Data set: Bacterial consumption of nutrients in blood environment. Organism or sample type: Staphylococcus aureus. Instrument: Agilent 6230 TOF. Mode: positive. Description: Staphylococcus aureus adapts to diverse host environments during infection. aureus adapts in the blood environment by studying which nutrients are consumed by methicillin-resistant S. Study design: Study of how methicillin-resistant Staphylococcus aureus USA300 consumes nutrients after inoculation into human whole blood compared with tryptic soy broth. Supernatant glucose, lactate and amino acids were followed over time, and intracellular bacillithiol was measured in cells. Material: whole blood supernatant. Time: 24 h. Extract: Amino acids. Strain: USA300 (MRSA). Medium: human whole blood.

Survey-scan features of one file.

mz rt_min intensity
163.979 2.73 1.3e4
149.117 2.73 1.2e4
370.999 2.73 1.2e4
468.381 2.73 9.7e3
439.385 2.73 8.2e3
143.049 2.73 8.0e3
496.014 2.73 7.5e3
750.301 2.73 7.1e3
379.199 2.75 1.6e4
392.981 2.75 1.0e4
1129.495 2.75 7.7e3
537.538 2.77 3.7e4
165.144 2.77 8.6e3
369.251 2.78 9.1e3
144.116 2.78 8.5e3
408.355 2.78 8.4e3
464.320 2.80 2.5e4
365.943 2.80 1.2e4
200.071 2.80 9.1e3
296.140 2.80 6.9e3
476.300 2.82 1.6e4
365.169 2.82 1.2e4
336.321 2.82 1.2e4
518.342 2.82 9.3e3
280.162 2.82 7.7e3
452.390 2.82 7.4e3
344.232 2.83 1.5e4
388.260 2.83 1.2e4
497.298 2.83 6.5e3
393.215 2.85 1.2e4
173.124 2.85 1.1e4
206.140 2.85 9.5e3
490.227 2.85 9.1e3
427.218 2.85 7.2e3
259.187 2.85 6.6e3
486.289 2.85 6.3e3
384.351 2.87 2.9e4
144.050 2.87 2.3e4
349.174 2.87 2.0e4
460.298 2.87 1.1e4
293.180 2.87 7.9e3
441.240 2.87 7.5e3
142.101 2.88 1.3e4
400.132 2.88 8.9e3
526.291 2.90 2.5e4
589.471 2.92 1.3e4
229.130 2.92 9.2e3
528.310 2.92 8.2e3
539.353 2.92 8.1e3
882.356 2.92 7.5e3
523.194 2.92 7.0e3
506.340 2.92 6.3e3
736.543 2.93 3.3e4
501.199 2.93 1.4e4
230.119 2.93 1.3e4
541.241 2.95 1.2e4
523.187 2.95 8.1e3
381.219 2.95 6.4e3
519.333 2.95 6.4e3
355.227 2.95 6.3e3
540.324 2.97 1.3e4
135.113 2.97 1.2e4
524.381 2.97 1.0e4
518.349 2.97 8.7e3
666.689 2.97 8.6e3
230.178 2.97 7.5e3
581.346 2.97 7.5e3
504.312 2.98 3.4e4
538.340 2.98 1.9e4
524.279 2.98 1.5e4
140.079 2.98 1.3e4
505.322 2.98 1.0e4
468.384 2.98 9.1e3
207.114 3.00 2.3e4
520.329 3.00 1.1e4
244.192 3.00 9.7e3
297.290 3.00 9.2e3
664.457 3.00 8.6e3
441.245 3.00 7.1e3
542.238 3.00 6.6e3
541.316 3.00 6.5e3
226.122 3.00 6.3e3
305.161 3.02 1.7e4
881.363 3.02 1.5e4
540.220 3.02 9.8e3
450.371 3.02 8.7e3
136.125 3.02 7.7e3
518.267 3.02 6.9e3
625.343 3.02 6.4e3
74.061 3.03 3.1e4
422.231 3.03 2.2e4
538.391 3.03 1.4e4
391.212 3.03 1.2e4
265.100 3.03 8.5e3
55.052 3.03 8.2e3
401.338 3.03 7.7e3
206.051 3.05 2.1e4
243.115 3.05 1.6e4
295.209 3.05 9.7e3
369.247 3.05 9.3e3
